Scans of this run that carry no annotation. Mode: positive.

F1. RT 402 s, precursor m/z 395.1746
mass Int.
98.097 1.000
311.117 0.499
182.154 0.158
312.120 0.044
81.070 0.042
57.071 0.035
95.086 0.035
99.100 0.031
85.065 0.027
96.081 0.025

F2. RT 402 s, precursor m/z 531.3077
mass Int.
339.120 1.000
297.109 0.244
340.123 0.122
64.049 0.065
297.073 0.064
81.070 0.036
93.069 0.030
95.085 0.028
67.054 0.027
298.112 0.023

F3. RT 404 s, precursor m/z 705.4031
mass Int.
705.402 1.000
543.350 0.955
544.353 0.126
347.094 0.060

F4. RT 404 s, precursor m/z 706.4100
mass Int.
543.350 1.000
706.406 0.719
544.354 0.542
545.358 0.057
347.095 0.054

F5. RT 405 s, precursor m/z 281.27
mass Int.
95.086 1.000
81.070 0.937
69.070 0.767
83.086 0.711
109.101 0.665
97.102 0.528
67.055 0.490
57.071 0.331
55.055 0.322
123.117 0.294

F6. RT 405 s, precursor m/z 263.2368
mass Int.
95.086 1.000
81.070 0.964
67.055 0.623
109.101 0.595
263.237 0.281
123.117 0.276
245.226 0.223
121.101 0.197
93.070 0.189
133.101 0.186

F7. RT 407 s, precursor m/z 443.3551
mass Int.
109.101 1.000
95.086 0.942
83.086 0.939
129.091 0.742
99.081 0.663
133.101 0.658
125.096 0.622
137.096 0.548
107.086 0.539
147.117 0.522

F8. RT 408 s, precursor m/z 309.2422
mass Int.
179.143 1.000
71.086 0.997
93.070 0.858
95.086 0.685
99.081 0.590
81.070 0.565
107.086 0.555
121.101 0.529
67.055 0.523
135.117 0.470

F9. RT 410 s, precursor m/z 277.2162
mass Int.
93.070 1.000
121.101 0.625
107.086 0.598
79.055 0.565
135.117 0.554
81.070 0.378
95.086 0.310
67.055 0.238
149.132 0.212
105.070 0.193

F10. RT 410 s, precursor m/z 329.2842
mass Int.
95.086 1.000
109.101 0.735
121.101 0.728
81.070 0.687
107.086 0.630
135.117 0.589
161.132 0.544
147.117 0.516
133.101 0.460
93.070 0.399

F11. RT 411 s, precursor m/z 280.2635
mass Int.
95.086 1.000
81.070 0.920
83.086 0.660
109.101 0.646
69.070 0.602
67.055 0.536
97.101 0.434
123.117 0.341
245.226 0.324
57.071 0.312

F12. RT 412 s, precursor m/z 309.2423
mass Int.
151.112 1.000
81.070 0.900
69.070 0.893
67.055 0.814
93.070 0.812
95.049 0.786
107.086 0.704
64.009 0.696
79.055 0.654
81.034 0.605

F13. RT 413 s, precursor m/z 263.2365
mass Int.
81.070 1.000
95.086 0.948
67.055 0.749
109.101 0.557
123.117 0.256
121.101 0.215
93.070 0.215
69.070 0.215
263.236 0.192
133.101 0.188

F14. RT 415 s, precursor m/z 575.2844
mass Int.
575.285 1.000
455.335 0.324
495.328 0.087
456.338 0.047
142.939 0.035
239.086 0.021
265.103 0.016
471.330 0.013
496.330 0.012

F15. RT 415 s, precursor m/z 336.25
mass Int.
189.006 1.000
174.990 0.816
191.001 0.801
157.016 0.716
176.986 0.611
170.995 0.480
159.012 0.432
185.011 0.428
187.006 0.375
172.990 0.351

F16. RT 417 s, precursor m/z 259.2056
mass Int.
175.148 1.000
259.206 0.484
119.086 0.366
159.117 0.345
123.117 0.330
201.164 0.329
69.070 0.300
145.101 0.270
133.101 0.266
85.065 0.247

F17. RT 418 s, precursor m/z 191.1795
mass Int.
191.179 1.000
121.101 0.758
95.086 0.654
135.117 0.616
107.086 0.419
109.101 0.363
69.071 0.259
93.070 0.220
149.133 0.193
83.086 0.151

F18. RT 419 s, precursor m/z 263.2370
mass Int.
81.070 1.000
95.086 0.882
67.055 0.677
109.101 0.558
123.117 0.253
93.070 0.215
121.101 0.203
83.086 0.199
133.101 0.192
69.071 0.189

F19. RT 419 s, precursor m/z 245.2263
mass Int.
245.226 1.000
161.132 0.890
133.101 0.733
121.101 0.659
95.086 0.625
81.070 0.534
147.117 0.531
175.148 0.519
93.070 0.462
119.086 0.451

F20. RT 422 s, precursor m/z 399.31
mass Int.
399.308 1.000
121.065 0.140
81.070 0.034
95.086 0.033
296.293 0.029
109.101 0.026
311.296 0.023
71.086 0.019
121.101 0.019
93.070 0.018

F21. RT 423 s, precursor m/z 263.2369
mass Int.
81.070 1.000
95.086 0.956
67.055 0.661
109.101 0.527
93.070 0.270
123.117 0.255
121.101 0.246
263.236 0.227
245.226 0.209
69.070 0.207

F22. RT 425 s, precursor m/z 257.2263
mass Int.
257.226 1.000
105.070 0.832
111.117 0.722
161.132 0.683
147.117 0.533
95.086 0.499
133.101 0.445
109.101 0.424
149.132 0.423
119.086 0.413

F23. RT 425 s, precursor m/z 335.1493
mass Int.
275.127 1.000
233.081 0.546
219.065 0.133
276.131 0.090
317.138 0.062
189.006 0.043
174.990 0.033
234.084 0.033
177.019 0.026
169.016 0.024

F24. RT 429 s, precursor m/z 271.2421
mass Int.
271.241 1.000
95.086 0.504
109.101 0.460
161.132 0.427
175.148 0.401
81.070 0.347
147.117 0.304
201.163 0.290
215.179 0.271
123.117 0.266

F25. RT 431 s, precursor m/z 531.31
mass Int.
339.120 1.000
340.124 0.106
297.110 0.096

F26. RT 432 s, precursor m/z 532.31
mass Int.
339.120 1.000
340.124 0.307
297.109 0.116
298.113 0.026

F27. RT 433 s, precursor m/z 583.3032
mass Int.
391.115 1.000
255.062 0.129
392.119 0.117
243.062 0.105
311.125 0.080
373.105 0.063
331.095 0.052
119.086 0.033
93.070 0.031
69.070 0.030

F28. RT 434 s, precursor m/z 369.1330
mass Int.
309.112 1.000
221.081 0.324
107.049 0.152
253.049 0.120
310.115 0.098
165.018 0.083
247.060 0.080
351.122 0.076
105.034 0.061
271.060 0.051

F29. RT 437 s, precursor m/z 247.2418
mass Int.
135.117 1.000
121.101 0.846
107.086 0.584
149.132 0.575
95.086 0.566
81.070 0.566
93.070 0.554
247.242 0.405
109.101 0.344
67.055 0.298

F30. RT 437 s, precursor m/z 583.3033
mass Int.
391.115 1.000
255.062 0.164
392.118 0.125
243.062 0.112
311.125 0.092
373.105 0.079
331.094 0.049

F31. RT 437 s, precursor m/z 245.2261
mass Int.
245.226 1.000
189.164 0.518
175.148 0.445
163.148 0.374
95.086 0.349
109.101 0.338
149.132 0.306
161.132 0.299
135.117 0.292
123.117 0.282

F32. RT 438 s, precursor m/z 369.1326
mass Int.
309.112 1.000
221.081 0.373
107.049 0.158
253.049 0.140
310.115 0.104
165.018 0.103
247.060 0.080
351.123 0.071
271.060 0.070
105.034 0.062

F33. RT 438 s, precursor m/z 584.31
mass Int.
391.115 1.000
392.118 0.333
255.062 0.167
243.063 0.133
311.125 0.081
373.104 0.071
331.093 0.063
256.065 0.039
393.119 0.030
107.086 0.029

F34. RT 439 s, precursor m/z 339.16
mass Int.
191.001 1.000
176.985 0.536
187.006 0.361
205.017 0.263
172.990 0.259
171.011 0.235
159.011 0.206
227.037 0.202
189.006 0.197
169.032 0.194

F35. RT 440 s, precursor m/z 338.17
mass Int.
189.006 1.000
174.990 0.673
185.011 0.504
170.995 0.462
191.001 0.387
157.016 0.272
169.016 0.242
203.021 0.221
176.986 0.219
131.000 0.212

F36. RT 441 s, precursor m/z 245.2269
mass Int.
245.226 1.000
133.101 0.733
161.133 0.721
147.117 0.672
95.086 0.610
119.086 0.581
81.070 0.561
121.101 0.496
175.148 0.484
107.086 0.390

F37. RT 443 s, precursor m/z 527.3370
mass Int.
275.128 1.000
317.139 0.700
233.081 0.121
276.131 0.118
335.149 0.080
318.142 0.076
69.071 0.076
289.144 0.024
89.060 0.022

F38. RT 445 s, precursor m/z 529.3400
mass Int.
276.131 1.000
275.128 0.852
318.142 0.631
317.138 0.411
277.134 0.227
319.145 0.175
69.071 0.129
233.081 0.126
234.084 0.101
336.153 0.065

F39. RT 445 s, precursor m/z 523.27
mass Int.
357.130 1.000
411.178 0.154
89.060 0.105
358.134 0.095
455.204 0.063
339.120 0.060
297.109 0.046
64.049 0.044
57.071 0.031
69.071 0.029

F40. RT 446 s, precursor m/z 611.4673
mass Int.
81.070 1.000
95.086 0.954
67.055 0.713
93.070 0.657
121.101 0.592
133.101 0.580
119.086 0.548
107.086 0.536
147.117 0.504
159.117 0.490

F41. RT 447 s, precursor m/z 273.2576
mass Int.
95.086 1.000
109.101 0.909
149.132 0.876
81.070 0.733
121.101 0.716
123.117 0.672
107.086 0.628
135.117 0.603
273.258 0.504
161.132 0.459

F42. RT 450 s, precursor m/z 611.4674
mass Int.
81.070 1.000
95.086 0.855
67.055 0.831
93.070 0.757
121.101 0.573
133.101 0.563
107.086 0.541
119.086 0.539
105.070 0.493
159.117 0.486

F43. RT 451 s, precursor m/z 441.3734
mass Int.
95.086 1.000
109.102 0.872
81.070 0.673
121.101 0.566
107.086 0.550
275.127 0.532
135.117 0.459
147.117 0.438
69.071 0.409
93.070 0.401

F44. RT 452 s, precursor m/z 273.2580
mass Int.
163.148 1.000
95.086 0.843
109.101 0.816
149.132 0.721
81.070 0.586
107.086 0.558
121.101 0.488
273.258 0.449
69.071 0.434
123.117 0.421

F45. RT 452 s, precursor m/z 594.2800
mass Int.
533.255 1.000
534.258 0.633
594.279 0.456
461.231 0.188
460.224 0.139
505.221 0.097
462.235 0.063
535.260 0.059
492.254 0.056
447.214 0.054

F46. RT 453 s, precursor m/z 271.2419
mass Int.
81.070 1.000
95.086 0.906
161.132 0.862
271.242 0.821
109.101 0.689
133.101 0.663
175.148 0.648
147.117 0.597
105.070 0.550
107.086 0.504

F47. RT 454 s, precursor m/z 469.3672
mass Int.
69.070 1.000
95.086 0.834
109.101 0.771
81.070 0.583
123.117 0.565
121.101 0.483
107.086 0.465
83.086 0.453
97.101 0.383
135.117 0.349

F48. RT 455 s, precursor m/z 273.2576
mass Int.
163.148 1.000
95.086 0.779
109.101 0.664
81.070 0.658
149.132 0.629
135.117 0.533
69.070 0.532
107.086 0.510
121.101 0.467
123.117 0.411

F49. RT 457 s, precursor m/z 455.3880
mass Int.
95.086 1.000
109.101 0.939
69.071 0.651
81.070 0.594
107.086 0.582
121.101 0.503
135.117 0.395
123.117 0.389
149.132 0.362
83.086 0.343

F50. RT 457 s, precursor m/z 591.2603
mass Int.
531.239 1.000
591.259 0.518
532.242 0.221
487.250 0.053
503.252 0.040
459.210 0.035
472.226 0.029
475.253 0.028
485.234 0.026
489.228 0.026

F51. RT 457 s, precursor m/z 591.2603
mass Int.
531.239 1.000
532.242 0.640
591.259 0.517
533.246 0.072
487.249 0.060
473.232 0.047
472.225 0.046
503.254 0.045
475.252 0.039
488.254 0.039

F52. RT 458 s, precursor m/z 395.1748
mass Int.
98.097 1.000
311.117 0.501
182.154 0.158
95.086 0.047
81.070 0.045
312.119 0.044
109.101 0.040
159.116 0.040
69.071 0.036
57.070 0.035

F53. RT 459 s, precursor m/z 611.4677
mass Int.
81.070 1.000
95.086 0.929
93.070 0.722
67.055 0.691
109.101 0.590
107.086 0.574
121.101 0.567
159.117 0.510
145.101 0.492
69.071 0.485

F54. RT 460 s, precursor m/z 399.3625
mass Int.
95.086 1.000
109.101 0.920
121.101 0.798
135.117 0.691
81.070 0.627
107.086 0.608
133.101 0.491
147.117 0.475
149.133 0.453
69.070 0.429

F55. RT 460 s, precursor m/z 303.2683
mass Int.
95.086 1.000
109.101 0.887
201.164 0.686
121.101 0.614
123.117 0.604
107.086 0.556
81.070 0.542
83.086 0.453
63.984 0.449
161.133 0.445

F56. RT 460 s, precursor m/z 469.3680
mass Int.
109.101 1.000
95.086 0.712
69.070 0.547
81.070 0.544
83.086 0.505
121.101 0.489
123.117 0.431
57.071 0.344
107.086 0.329
97.102 0.288

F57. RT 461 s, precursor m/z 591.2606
mass Int.
531.239 1.000
591.260 0.700
532.243 0.261
487.249 0.091
503.249 0.062
473.234 0.048
81.070 0.048
459.217 0.044
89.060 0.038
93.070 0.033

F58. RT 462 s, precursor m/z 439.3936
mass Int.
95.086 1.000
203.179 0.947
109.101 0.781
81.070 0.644
135.117 0.635
191.179 0.634
107.086 0.602
121.101 0.595
69.070 0.532
123.117 0.528

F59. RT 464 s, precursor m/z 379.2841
mass Int.
179.107 1.000
133.101 0.562
161.096 0.545
107.086 0.441
135.117 0.225
93.070 0.215
121.065 0.136
63.961 0.079
109.102 0.074
105.070 0.065

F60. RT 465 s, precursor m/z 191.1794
mass Int.
191.180 1.000
121.101 0.662
95.086 0.591
135.117 0.534
107.086 0.309
109.102 0.274
69.071 0.212
93.070 0.177
149.133 0.129
83.086 0.116

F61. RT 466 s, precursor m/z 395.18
mass Int.
98.097 1.000
311.117 0.518
189.005 0.243
173.011 0.218
174.990 0.216
182.154 0.183
116.972 0.136
158.995 0.127
177.006 0.126
203.021 0.074

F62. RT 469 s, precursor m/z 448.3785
mass Int.
81.070 1.000
93.070 0.996
95.086 0.872
107.086 0.856
121.101 0.675
105.070 0.618
109.102 0.554
119.086 0.542
133.101 0.430
69.071 0.396

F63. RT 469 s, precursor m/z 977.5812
mass Int.
683.360 1.000
697.339 0.788
977.579 0.553
521.308 0.395
535.287 0.345
405.136 0.341
815.528 0.273
347.094 0.251
684.363 0.204
698.343 0.174

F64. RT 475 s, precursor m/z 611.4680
mass Int.
81.070 1.000
95.086 0.967
67.055 0.782
93.070 0.719
133.101 0.602
121.101 0.600
109.101 0.587
119.086 0.532
147.117 0.514
79.055 0.510

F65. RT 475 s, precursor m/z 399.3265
mass Int.
95.086 1.000
109.101 0.890
81.070 0.799
107.086 0.685
135.117 0.558
93.070 0.528
121.101 0.516
69.070 0.504
123.117 0.496
147.117 0.444

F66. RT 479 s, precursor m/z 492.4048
mass Int.
81.070 1.000
93.070 0.841
95.086 0.766
109.101 0.649
107.086 0.621
67.055 0.563
69.071 0.535
105.070 0.495
119.086 0.433
55.055 0.373

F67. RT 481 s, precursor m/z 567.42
mass Int.
145.101 1.000
119.086 0.903
133.101 0.692
105.070 0.608
107.086 0.584
93.070 0.571
157.101 0.563
121.101 0.498
159.117 0.467
81.070 0.397

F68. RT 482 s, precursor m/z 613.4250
mass Int.
119.086 1.000
145.101 0.843
105.070 0.762
133.101 0.728
121.101 0.673
93.070 0.621
107.086 0.493
147.117 0.484
81.070 0.440
157.101 0.434

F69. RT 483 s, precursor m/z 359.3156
mass Int.
57.071 1.000
71.086 0.814
95.086 0.548
85.102 0.514
81.071 0.375
109.102 0.234
69.071 0.207
83.086 0.198
67.055 0.177
97.102 0.175

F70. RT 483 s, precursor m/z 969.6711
mass Int.
969.668 1.000
715.349 0.021
659.363 0.020
809.542 0.011
553.302 0.009

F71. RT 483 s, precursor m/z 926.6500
mass Int.
926.646 1.000
96.767 0.014

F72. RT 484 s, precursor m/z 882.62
mass Int.
881.614 1.000
882.618 0.975

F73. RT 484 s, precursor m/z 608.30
mass Int.
547.269 1.000
548.272 0.802
608.293 0.449
461.230 0.217
460.223 0.131
462.235 0.099
549.275 0.081
576.267 0.044
459.214 0.043
447.216 0.042

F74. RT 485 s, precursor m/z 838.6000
mass Int.
837.593 1.000
838.596 0.917

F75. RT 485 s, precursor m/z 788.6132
mass Int.
89.061 1.000
57.071 0.319
71.086 0.312
133.087 0.243
85.102 0.199
87.045 0.120
73.066 0.105
184.074 0.087
69.071 0.051
117.092 0.050

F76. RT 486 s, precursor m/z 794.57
mass Int.
793.565 1.000
794.568 0.791

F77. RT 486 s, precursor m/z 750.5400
mass Int.
749.539 1.000
750.542 0.736

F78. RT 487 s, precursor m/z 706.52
mass Int.
706.516 1.000
705.513 0.986

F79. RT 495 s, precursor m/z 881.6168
mass Int.
881.612 1.000
597.430 0.017
95.086 0.015
81.070 0.011
326.112 0.011
145.101 0.005

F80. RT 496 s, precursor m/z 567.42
mass Int.
119.086 1.000
145.101 0.897
133.101 0.685
121.101 0.586
157.101 0.582
107.086 0.563
95.050 0.530
93.070 0.503
105.070 0.450
159.117 0.443

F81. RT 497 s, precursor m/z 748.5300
mass Int.
748.526 1.000
463.251 0.046
464.256 0.014
89.060 0.008

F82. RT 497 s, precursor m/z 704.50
mass Int.
704.499 1.000
419.225 0.031
420.230 0.014
89.060 0.006

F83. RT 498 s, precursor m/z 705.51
mass Int.
705.508 1.000
63.989 0.032
420.229 0.018
419.226 0.014

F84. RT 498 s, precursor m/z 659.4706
mass Int.
659.470 1.000
375.199 0.029
376.201 0.007

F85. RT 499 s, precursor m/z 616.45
mass Int.
616.447 1.000
331.172 0.030
332.177 0.008

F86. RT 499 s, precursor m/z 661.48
mass Int.
661.483 1.000
375.198 0.015
376.202 0.013
81.071 0.007
93.071 0.007
95.086 0.006

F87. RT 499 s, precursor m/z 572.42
mass Int.
572.422 1.000
287.146 0.038
288.150 0.008

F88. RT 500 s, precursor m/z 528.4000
mass Int.
528.395 1.000
243.120 0.026
63.889 0.024

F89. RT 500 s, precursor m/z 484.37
mass Int.
484.369 1.000
63.828 0.046
199.094 0.016

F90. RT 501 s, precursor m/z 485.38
mass Int.
485.378 1.000
89.060 0.011
57.071 0.006

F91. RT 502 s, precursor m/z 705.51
mass Int.
705.511 1.000
427.114 0.019
95.086 0.006
81.070 0.005

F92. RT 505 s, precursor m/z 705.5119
mass Int.
705.511 1.000
81.070 0.005

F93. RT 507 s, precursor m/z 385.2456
mass Int.
273.120 1.000
160.995 0.763
102.012 0.377
385.245 0.315
274.123 0.060
118.973 0.058
57.071 0.043
71.086 0.036
77.017 0.022

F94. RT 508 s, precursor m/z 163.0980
mass Int.
163.098 1.000
122.072 0.903
54.035 0.794
81.045 0.680
136.087 0.377
95.061 0.134
121.064 0.080
123.081 0.070
113.964 0.064
121.077 0.055

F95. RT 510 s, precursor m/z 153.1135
mass Int.
153.113 1.000
112.087 0.682
136.087 0.357
111.092 0.288
110.072 0.230
95.061 0.200
70.066 0.189
85.076 0.165
111.080 0.141
109.076 0.093

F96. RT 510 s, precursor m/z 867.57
mass Int.
187.037 1.000
283.202 0.188
531.305 0.180
312.132 0.167
367.261 0.141
463.244 0.139
188.042 0.108
81.070 0.066
671.499 0.061
629.377 0.055

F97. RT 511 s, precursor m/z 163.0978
mass Int.
163.098 1.000
122.072 0.963
54.035 0.849
81.045 0.723
136.087 0.433
95.061 0.109
121.064 0.094
113.964 0.061
123.081 0.059
121.076 0.057

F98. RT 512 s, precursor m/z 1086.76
mass Int.
1086.757 1.000
1085.754 0.860

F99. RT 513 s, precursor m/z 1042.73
mass Int.
1042.730 1.000
1041.728 0.903

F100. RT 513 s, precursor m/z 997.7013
mass Int.
997.701 1.000

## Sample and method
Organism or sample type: Euphorbiaceae
MS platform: Q-Exactive Plus
Preparation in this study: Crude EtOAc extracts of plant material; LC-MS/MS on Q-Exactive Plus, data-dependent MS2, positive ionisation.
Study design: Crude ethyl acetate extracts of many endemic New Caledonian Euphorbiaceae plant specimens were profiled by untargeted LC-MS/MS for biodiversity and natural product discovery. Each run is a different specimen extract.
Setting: New Caledonia
Extract: ethyl acetate
Material: plant crude extract
Method: Q-Exactive Plus, ddMS2, positive mode
Project: New Caledonian Euphorbiaceae part2
